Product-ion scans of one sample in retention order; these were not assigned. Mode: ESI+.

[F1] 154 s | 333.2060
135.080 / 100.0
215.106 / 77.1
187.111 / 51.3
227.143 / 45.3
199.148 / 31.8
95.086 / 31.7
233.117 / 30.1
114.092 / 29.3
213.127 / 22.6
171.117 / 22.2
107.086 / 21.6
297.184 / 20.4
209.133 / 17.3
237.163 / 16.2
173.096 / 16.0
225.163 / 15.9
161.096 / 15.9
199.112 / 15.1
167.070 / 15.1
137.060 / 15.0
251.179 / 14.6
119.086 / 14.3
255.174 / 13.6
315.196 / 13.6
159.116 / 13.1
216.109 / 12.9
185.096 / 12.2
189.091 / 12.1
201.127 / 12.0
157.101 / 11.8
147.080 / 11.5
133.101 / 11.2
241.121 / 11.0
121.101 / 10.9
195.117 / 10.9
145.101 / 10.9

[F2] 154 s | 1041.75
1041.746 / 100.0
1040.744 / 81.3

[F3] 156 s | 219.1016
189.091 / 100.0
219.101 / 52.1
174.067 / 45.0
201.091 / 38.5
159.080 / 32.2
131.085 / 28.9
157.065 / 18.8
175.075 / 17.0
141.070 / 15.4
169.064 / 13.4
129.070 / 13.2
186.067 / 12.2
190.094 / 11.8
158.072 / 6.1
191.106 / 5.5
170.072 / 5.2
202.094 / 4.5
159.116 / 3.6
161.096 / 3.5
187.074 / 3.5
191.071 / 3.3
160.084 / 3.1
131.049 / 3.1
188.083 / 2.9
160.052 / 2.9
163.075 / 2.8
117.070 / 2.5
137.059 / 2.4
132.089 / 2.2
191.143 / 2.2
145.065 / 2.2
176.080 / 2.1
144.057 / 2.1
143.085 / 2.1

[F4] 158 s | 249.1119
249.112 / 100.0
159.080 / 79.5
187.075 / 56.6
131.085 / 35.8
204.078 / 35.2
189.091 / 30.8
161.096 / 24.5
231.101 / 22.2
129.070 / 21.9
171.080 / 18.4
157.065 / 17.5
216.078 / 15.1
199.075 / 10.5
143.085 / 9.9
145.065 / 9.5
173.059 / 8.6
221.116 / 8.3
144.057 / 7.7
188.079 / 7.6
203.070 / 7.6
160.084 / 7.5
188.143 / 7.3
175.075 / 7.3
170.072 / 7.1
169.076 / 6.5
205.084 / 6.5
219.100 / 5.8
198.067 / 5.6
128.062 / 5.5
141.069 / 5.2
133.065 / 5.1
218.093 / 4.9
133.101 / 4.8
174.067 / 4.6
107.049 / 4.3
234.088 / 4.1

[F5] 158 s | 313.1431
151.075 / 100.0
189.091 / 60.6
137.059 / 48.2
253.122 / 16.6
119.049 / 14.7
157.064 / 12.8
91.055 / 10.1
221.096 / 9.6
129.070 / 9.0
174.067 / 8.3
151.039 / 8.2
249.091 / 7.5
152.078 / 7.2
213.127 / 6.7
175.075 / 6.0
95.049 / 5.7
211.112 / 5.3
190.094 / 5.2
225.163 / 5.1
281.116 / 3.6
183.117 / 3.4
313.143 / 3.4
138.063 / 3.2
193.101 / 3.0
171.116 / 3.0
114.092 / 3.0
163.075 / 2.6
284.103 / 2.5
161.096 / 2.5
109.065 / 2.3
254.126 / 2.3
185.133 / 2.3

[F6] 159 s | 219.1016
189.091 / 100.0
219.101 / 61.2
174.067 / 43.8
201.091 / 41.4
159.080 / 35.9
131.085 / 29.6
175.075 / 23.6
157.065 / 17.7
141.070 / 16.5
169.064 / 14.0
129.070 / 13.5
190.094 / 11.6
186.067 / 11.5
191.107 / 7.7
158.073 / 7.1
187.075 / 6.6
170.072 / 6.4
159.116 / 4.3
161.096 / 4.1
202.094 / 4.0
145.101 / 3.9
163.075 / 3.9
91.054 / 3.5
160.084 / 3.5
191.071 / 3.5
144.057 / 3.4
134.956 / 3.2
131.049 / 3.2
160.052 / 3.2
137.059 / 3.0
173.096 / 2.9
188.083 / 2.8
176.079 / 2.8
201.163 / 2.6
132.088 / 2.6
117.070 / 2.5

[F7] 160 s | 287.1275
227.106 / 100.0
195.080 / 63.1
255.101 / 42.8
163.075 / 28.4
223.075 / 25.2
137.060 / 24.9
167.085 / 22.0
149.060 / 17.8
151.075 / 14.1
228.110 / 12.4
135.080 / 10.7
212.083 / 9.4
121.065 / 8.9
209.096 / 7.5
256.106 / 7.3
131.049 / 7.2
196.084 / 6.5
109.065 / 6.3
240.077 / 6.0
105.070 / 4.5
181.101 / 3.9
165.091 / 3.9
224.079 / 3.8
254.090 / 3.7
287.126 / 3.2
161.059 / 3.2
237.091 / 2.9
145.065 / 2.8
272.105 / 2.8
111.044 / 2.7
107.049 / 2.6
147.044 / 2.5
164.079 / 2.5
168.088 / 2.5
163.039 / 2.4
226.096 / 2.3

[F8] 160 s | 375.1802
137.060 / 100.0
167.070 / 46.9
163.075 / 29.6
131.049 / 17.3
151.075 / 8.5
193.086 / 7.7
107.049 / 7.7
175.075 / 6.3
135.081 / 6.2
133.065 / 5.8
138.063 / 5.6
177.091 / 5.4
161.059 / 5.1
103.055 / 4.2
114.092 / 4.0
168.074 / 3.1
164.078 / 3.0
187.075 / 2.9
189.091 / 2.1

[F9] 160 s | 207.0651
207.065 / 100.0
119.049 / 91.7
147.044 / 75.4
179.070 / 63.3
164.047 / 52.1
175.039 / 36.9
192.042 / 34.0
91.055 / 30.3
151.075 / 29.6
161.060 / 18.7
136.052 / 15.6
149.060 / 10.0
174.031 / 8.9
63.915 / 8.7
121.065 / 8.5
189.091 / 8.0
123.044 / 7.9
177.055 / 7.5
161.096 / 6.6
123.081 / 6.5
133.065 / 6.1
180.073 / 5.6
103.055 / 5.5
148.047 / 5.4
149.023 / 5.3
95.050 / 5.3
120.052 / 5.1
165.050 / 4.9
93.070 / 4.8
157.039 / 4.7
135.044 / 4.6
105.070 / 4.4
146.037 / 4.1
147.117 / 4.0
163.040 / 4.0
149.096 / 3.8

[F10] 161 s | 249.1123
249.113 / 100.0
159.081 / 75.0
187.076 / 56.5
204.079 / 35.4
131.086 / 35.3
189.092 / 27.0
129.070 / 22.5
161.097 / 21.9
231.103 / 21.1
157.065 / 18.5
171.081 / 16.8
216.079 / 11.8
143.086 / 9.7
199.076 / 9.6
145.066 / 9.1
63.936 / 9.0
221.118 / 8.7
170.073 / 7.9
160.084 / 7.7
173.060 / 7.6
188.080 / 7.0
205.085 / 7.0
144.058 / 6.7
203.071 / 6.2
141.070 / 6.0
175.076 / 5.9
169.077 / 5.7
219.102 / 5.7
198.068 / 5.6
128.063 / 5.5
174.068 / 5.1
133.066 / 4.9
153.070 / 4.8
218.095 / 4.7
161.061 / 4.0
133.102 / 3.7

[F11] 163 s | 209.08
149.061 / 100.0
121.066 / 73.7
177.056 / 54.5
106.042 / 48.5
181.051 / 27.3
209.082 / 26.5
93.034 / 25.2
55.019 / 23.4
125.061 / 21.4
93.071 / 20.4
91.055 / 19.5
181.087 / 16.9
153.092 / 16.2
103.055 / 12.5
95.050 / 12.1
191.071 / 11.3
135.045 / 10.7
167.072 / 10.2
119.050 / 10.0
145.029 / 10.0
163.076 / 9.9
150.064 / 9.4
75.045 / 9.4
131.050 / 9.3
97.066 / 8.8
148.050 / 8.6
153.056 / 8.1
134.037 / 7.7
85.029 / 7.2
99.045 / 7.0
194.060 / 6.9
180.075 / 6.9
122.068 / 6.6
120.053 / 6.5
137.061 / 6.5
151.076 / 6.4

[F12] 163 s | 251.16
251.163 / 100.0
95.050 / 18.0
131.086 / 17.1
145.065 / 15.6
81.071 / 15.1
81.034 / 14.5
109.066 / 14.4
219.102 / 14.1
95.086 / 14.0
160.085 / 14.0
173.097 / 13.5
205.084 / 12.4
188.080 / 12.3
145.102 / 12.2
121.066 / 12.1
233.155 / 12.0
93.071 / 11.4
107.086 / 11.4
107.050 / 11.0
132.090 / 11.0
67.055 / 11.0
105.071 / 10.4
89.061 / 9.9
159.081 / 9.9
123.081 / 9.7
119.086 / 9.7
91.058 / 8.8
133.102 / 8.5
181.087 / 8.4
201.092 / 8.4
177.056 / 8.3
121.102 / 8.1
233.119 / 8.0
190.096 / 8.0
187.149 / 7.7
109.102 / 7.7

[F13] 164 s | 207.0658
207.065 / 100.0
119.049 / 74.4
147.044 / 71.6
179.070 / 67.0
164.047 / 55.3
192.042 / 30.6
175.039 / 29.3
151.075 / 28.5
91.055 / 26.6
136.052 / 16.6
161.060 / 14.1
174.031 / 10.2
149.060 / 8.4
123.044 / 7.3
121.065 / 7.3
177.055 / 6.2
149.023 / 6.1
189.091 / 5.8
123.081 / 5.7
180.074 / 5.4
133.065 / 4.9
165.051 / 4.7
93.070 / 4.7
161.097 / 4.4
149.096 / 4.4
147.117 / 4.4
148.048 / 4.2
103.055 / 4.0
189.055 / 3.7
193.045 / 3.7
95.049 / 3.5
63.914 / 3.5
157.040 / 3.5
146.036 / 3.4
120.053 / 3.3
105.070 / 3.1

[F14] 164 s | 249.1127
249.112 / 100.0
159.080 / 78.4
187.075 / 52.8
131.085 / 35.9
204.078 / 34.6
189.091 / 30.1
129.070 / 22.6
161.096 / 21.8
231.101 / 19.1
157.065 / 18.1
171.080 / 17.9
216.078 / 11.0
143.085 / 10.3
199.075 / 9.8
160.084 / 8.2
170.072 / 7.8
173.059 / 7.7
221.116 / 7.7
205.084 / 7.6
188.080 / 7.1
144.057 / 7.0
145.065 / 6.8
141.069 / 6.6
169.076 / 6.5
203.070 / 6.5
133.065 / 5.9
175.075 / 5.6
219.101 / 5.4
128.062 / 5.3
72.081 / 5.0
174.067 / 4.6
218.093 / 4.6
153.070 / 4.5
217.085 / 4.2
172.052 / 4.1
198.067 / 4.0

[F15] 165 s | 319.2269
283.205 / 100.0
97.065 / 98.5
119.086 / 57.1
121.101 / 56.9
95.086 / 47.2
199.148 / 45.7
159.117 / 43.4
145.101 / 43.2
319.226 / 42.7
121.065 / 37.7
109.101 / 34.7
185.132 / 34.3
107.086 / 34.0
123.117 / 33.9
147.080 / 33.7
187.148 / 32.8
81.070 / 32.4
301.216 / 32.2
133.101 / 31.5
93.070 / 31.5
241.195 / 30.3
147.117 / 29.0
105.070 / 27.7
175.148 / 27.6
191.143 / 27.4
227.143 / 26.9
213.127 / 26.7
157.101 / 26.5
203.143 / 26.3
131.085 / 24.1
171.117 / 23.5
135.117 / 23.2
243.174 / 22.9
265.194 / 22.8
125.096 / 22.7
161.096 / 21.8

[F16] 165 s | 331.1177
253.086 / 100.0
137.060 / 80.3
225.091 / 63.2
151.075 / 54.5
161.059 / 45.8
221.060 / 36.2
227.106 / 27.1
285.111 / 24.6
254.091 / 22.4
163.075 / 21.9
149.060 / 19.6
255.101 / 17.8
195.080 / 16.2
189.091 / 15.8
241.085 / 15.3
253.121 / 14.9
213.091 / 13.8
193.065 / 13.6
119.049 / 12.2
313.179 / 11.5
210.067 / 11.3
238.062 / 11.3
315.085 / 11.2
109.065 / 10.9
269.080 / 10.5
222.066 / 10.5
284.103 / 10.1
271.096 / 9.8
121.065 / 9.7
114.091 / 9.5
91.055 / 9.3
157.065 / 9.3
226.094 / 8.8
95.049 / 8.7
165.070 / 8.5
223.075 / 8.5

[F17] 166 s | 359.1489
313.107 / 100.0
253.086 / 78.7
313.143 / 66.8
327.122 / 37.1
299.127 / 35.2
181.049 / 35.1
121.028 / 32.9
300.099 / 32.8
253.122 / 30.1
283.096 / 27.3
240.077 / 26.7
331.153 / 25.6
137.060 / 22.1
281.117 / 22.0
254.091 / 20.2
114.091 / 19.6
238.098 / 19.2
314.110 / 18.8
284.103 / 18.6
237.090 / 17.0
309.112 / 16.8
281.081 / 16.8
266.093 / 16.6
341.138 / 16.1
221.096 / 15.6
298.119 / 15.2
125.060 / 14.9
255.101 / 14.8
249.091 / 14.5
225.091 / 13.9
267.100 / 13.5
282.087 / 13.3
326.113 / 12.9
153.054 / 12.8
285.111 / 12.7
167.070 / 12.4

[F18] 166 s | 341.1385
309.112 / 100.0
265.086 / 50.8
114.091 / 35.7
310.116 / 18.0
137.060 / 13.5
266.091 / 10.6
228.159 / 8.8
281.117 / 7.1
291.101 / 5.4
341.138 / 4.6
161.059 / 3.9
249.091 / 3.8
252.078 / 3.8
308.102 / 3.6
187.075 / 3.6
295.095 / 3.4
263.107 / 3.3
175.075 / 3.3
209.165 / 3.0
280.107 / 3.0
58.066 / 3.0
96.081 / 2.8
277.085 / 2.7
248.081 / 2.5
167.070 / 2.5
131.049 / 2.4
297.111 / 2.4
189.091 / 2.4
107.049 / 2.4
279.100 / 2.3
323.126 / 2.2
115.095 / 2.1
231.081 / 2.1
313.143 / 2.1
251.105 / 2.0
327.122 / 2.0

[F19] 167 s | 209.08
149.060 / 100.0
121.065 / 75.0
106.042 / 50.4
177.054 / 48.7
93.034 / 25.9
93.070 / 25.4
55.019 / 23.8
209.081 / 22.4
125.060 / 21.7
91.055 / 18.8
181.086 / 15.9
153.091 / 15.1
95.086 / 14.2
103.054 / 14.0
191.070 / 13.5
107.086 / 11.8
95.049 / 11.6
131.049 / 10.8
145.028 / 10.8
75.045 / 10.3
79.055 / 9.8
135.117 / 9.7
153.055 / 9.5
167.070 / 9.4
97.065 / 9.0
150.063 / 8.8
163.075 / 8.8
163.112 / 8.6
145.101 / 8.2
81.070 / 7.8
134.036 / 7.7
148.051 / 7.6
85.029 / 7.4
180.074 / 7.2
119.049 / 6.8
107.050 / 6.7

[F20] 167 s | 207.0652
207.065 / 100.0
119.049 / 67.7
147.044 / 63.7
179.070 / 56.7
164.047 / 49.8
175.039 / 26.8
192.042 / 25.3
91.055 / 25.1
151.075 / 24.9
161.060 / 13.6
136.052 / 12.9
149.060 / 8.6
174.031 / 8.0
123.044 / 8.0
121.065 / 7.2
177.054 / 6.8
149.096 / 5.6
93.070 / 5.1
123.080 / 5.0
149.023 / 4.9
180.073 / 4.8
189.091 / 4.6
148.047 / 4.3
120.052 / 4.3
161.096 / 4.2
165.050 / 4.1
133.065 / 4.1
103.055 / 3.7
133.028 / 3.4
163.039 / 3.4
105.070 / 3.3
147.117 / 3.1
95.049 / 3.0
193.046 / 3.0
146.036 / 2.8
176.043 / 2.8

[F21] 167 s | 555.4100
114.092 / 100.0
228.159 / 38.4
341.243 / 17.9
209.165 / 10.5
227.175 / 9.9
245.186 / 9.8
358.270 / 8.6
96.081 / 6.8
322.248 / 5.9
340.259 / 5.8
137.060 / 5.7
454.328 / 4.1
115.095 / 4.0
226.191 / 3.8
453.343 / 3.8
471.354 / 3.7
113.108 / 3.5
229.163 / 3.2
197.165 / 3.1
132.102 / 2.9
342.247 / 2.9
115.076 / 2.6
167.070 / 2.2

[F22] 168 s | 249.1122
249.112 / 100.0
159.080 / 71.3
187.075 / 53.1
131.085 / 35.3
204.078 / 33.2
189.091 / 28.4
161.096 / 22.6
129.070 / 20.2
171.080 / 18.6
231.101 / 18.1
157.065 / 15.6
216.078 / 12.1
199.075 / 10.5
143.086 / 10.5
145.065 / 8.3
175.075 / 7.6
160.084 / 7.6
205.084 / 6.9
188.080 / 6.9
170.072 / 6.6
219.101 / 6.4
173.059 / 6.4
221.116 / 6.4
144.057 / 6.3
203.070 / 6.0
169.076 / 5.5
133.065 / 5.3
128.062 / 5.1
153.070 / 5.0
141.070 / 4.9
133.101 / 4.4
198.067 / 4.4
174.067 / 4.3
218.094 / 4.1
206.093 / 3.9
161.060 / 3.7

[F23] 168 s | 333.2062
333.206 / 100.0
297.184 / 90.4
171.117 / 76.4
315.195 / 71.9
269.190 / 71.3
199.112 / 65.8
95.086 / 61.3
187.112 / 59.0
161.096 / 57.9
107.086 / 52.1
173.096 / 52.0
145.101 / 51.6
213.127 / 48.9
137.060 / 48.5
217.122 / 46.4
167.070 / 45.1
157.101 / 44.1
109.101 / 43.7
121.065 / 42.6
114.092 / 40.6
133.101 / 39.8
135.081 / 39.6
255.175 / 39.4
201.127 / 38.1
131.086 / 37.4
159.117 / 36.5
97.065 / 35.6
121.101 / 35.2
251.179 / 34.0
119.086 / 33.8
195.117 / 33.1
185.133 / 32.5
105.070 / 31.9
81.070 / 31.7
143.085 / 30.7
211.148 / 30.3

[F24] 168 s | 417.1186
167.070 / 100.0
181.049 / 50.7
114.092 / 49.1
161.060 / 46.6
207.029 / 43.9
192.078 / 31.4
221.044 / 29.0
132.057 / 23.9
180.078 / 22.9
173.060 / 21.3
191.070 / 19.3
160.052 / 14.5
133.065 / 14.0
131.049 / 13.5
182.094 / 13.2
209.044 / 12.5
263.054 / 11.9
367.081 / 11.5
177.054 / 11.0
149.060 / 9.8
165.055 / 9.7
193.050 / 9.7
179.034 / 9.6
179.070 / 9.3
107.049 / 8.1
223.059 / 7.7
233.044 / 7.6
161.024 / 7.2
163.039 / 6.6
168.073 / 6.5
181.084 / 6.0
209.165 / 5.8
175.075 / 5.8
163.075 / 5.8
105.070 / 5.7
245.045 / 5.6

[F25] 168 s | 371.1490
339.122 / 100.0
137.059 / 62.0
167.070 / 45.7
293.116 / 43.0
277.085 / 41.3
321.110 / 36.5
311.127 / 36.1
278.092 / 32.1
261.091 / 29.6
296.103 / 29.0
252.078 / 28.7
340.127 / 27.3
201.090 / 27.1
249.091 / 24.9
371.150 / 24.5
187.075 / 24.4
327.122 / 23.0
295.096 / 22.9
309.111 / 22.7
107.049 / 22.5
265.085 / 22.0
189.090 / 20.3
114.091 / 20.2
279.101 / 20.2
293.081 / 19.9
266.093 / 19.9
325.107 / 19.4
307.095 / 18.1
175.075 / 17.6
328.129 / 17.5
217.084 / 16.9
281.080 / 16.1
306.088 / 15.0
163.075 / 14.8
161.060 / 14.3
151.039 / 13.9

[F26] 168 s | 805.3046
205.047 / 100.0
175.036 / 72.7
399.141 / 59.1
385.125 / 55.4
412.149 / 41.8
425.156 / 40.0
219.063 / 21.7
397.125 / 21.3
805.303 / 18.4
395.145 / 14.6
382.138 / 13.7
137.059 / 12.7
394.139 / 12.0
413.154 / 10.0
400.145 / 9.7
114.092 / 9.6
167.070 / 9.1
415.135 / 7.4
426.159 / 7.2
386.128 / 6.8
206.050 / 6.8
181.049 / 6.2
207.064 / 5.9
411.140 / 5.8
383.145 / 5.8
177.053 / 5.1
151.039 / 4.9
379.116 / 4.9
176.040 / 4.8
609.228 / 4.5
159.041 / 4.4
189.052 / 4.4
161.059 / 4.3
429.151 / 3.9
228.159 / 3.9
607.210 / 3.7

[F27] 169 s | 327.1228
137.060 / 100.0
277.086 / 80.7
253.086 / 57.1
151.039 / 50.8
249.091 / 48.5
267.101 / 47.2
327.123 / 42.5
295.096 / 41.7
299.127 / 40.7
283.096 / 39.9
235.075 / 27.4
163.075 / 24.2
240.078 / 21.1
121.029 / 20.3
284.103 / 20.0
175.075 / 19.1
207.080 / 18.7
239.107 / 17.8
114.091 / 16.9
266.093 / 16.9
296.103 / 16.5
237.090 / 15.1
254.091 / 14.9
278.091 / 14.8
133.065 / 14.0
281.080 / 13.8
81.070 / 13.5
91.055 / 13.2
107.049 / 13.1
294.088 / 12.6
109.065 / 12.5
269.080 / 12.5
131.049 / 12.4
93.070 / 12.4
161.059 / 11.9
225.091 / 11.9

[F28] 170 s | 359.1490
313.107 / 100.0
253.086 / 96.4
313.143 / 63.9
327.122 / 52.1
121.028 / 43.4
253.122 / 38.5
299.127 / 37.1
181.049 / 34.0
240.078 / 34.0
300.099 / 28.8
284.103 / 28.6
283.096 / 27.5
281.117 / 27.1
254.092 / 24.7
309.112 / 22.2
281.081 / 20.4
153.054 / 19.5
238.098 / 17.7
125.060 / 17.5
331.153 / 17.3
314.110 / 15.7
267.101 / 15.4
255.101 / 15.1
237.091 / 14.9
221.095 / 14.9
298.119 / 14.8
249.091 / 14.3
285.111 / 14.2
341.138 / 14.1
295.097 / 14.0
266.093 / 13.7
225.091 / 13.1
328.126 / 13.0
326.115 / 12.1
159.080 / 12.0
282.087 / 11.5

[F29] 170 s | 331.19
313.179 / 100.0
171.117 / 29.7
137.060 / 21.6
225.163 / 20.8
295.169 / 20.4
314.182 / 17.5
211.112 / 17.2
213.127 / 15.7
151.075 / 15.3
114.091 / 15.0
267.174 / 12.0
197.132 / 11.7
185.132 / 10.8
183.117 / 10.6
253.158 / 10.5
253.086 / 10.2
249.163 / 10.2
211.147 / 9.7
227.106 / 8.6
271.096 / 8.3
83.050 / 8.1
239.179 / 7.9
269.190 / 7.1
149.060 / 7.0
225.128 / 6.9
187.111 / 6.7
225.091 / 6.4
163.075 / 6.3
161.096 / 6.2
211.076 / 6.2
223.148 / 6.1
189.091 / 6.0
135.080 / 5.9
285.185 / 5.9
209.132 / 5.6
226.167 / 5.5

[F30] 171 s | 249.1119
249.112 / 100.0
159.080 / 65.0
187.075 / 51.7
204.078 / 32.6
131.086 / 31.9
189.091 / 27.7
231.101 / 22.4
161.096 / 20.2
157.065 / 17.0
129.070 / 16.9
171.080 / 16.2
216.078 / 12.6
143.085 / 9.4
199.075 / 8.9
221.116 / 7.9
170.072 / 7.5
173.060 / 7.4
175.075 / 7.1
128.062 / 6.8
145.065 / 6.7
144.057 / 6.2
169.076 / 5.7
218.093 / 5.6
133.065 / 5.5
141.070 / 5.4
160.084 / 5.2
203.070 / 5.1
188.080 / 4.9
205.084 / 4.9
206.093 / 4.7
172.052 / 4.2
133.101 / 4.0
161.059 / 4.0
219.101 / 3.9
234.088 / 3.8
174.066 / 3.7

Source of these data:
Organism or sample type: Euphorbiaceae
Instrument: Q-Exactive Plus
Preparation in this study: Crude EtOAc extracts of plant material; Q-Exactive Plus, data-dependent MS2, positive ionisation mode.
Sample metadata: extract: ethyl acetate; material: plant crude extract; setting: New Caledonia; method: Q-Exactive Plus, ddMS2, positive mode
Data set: New Caledonian Euphorbiaceae part1
Accession: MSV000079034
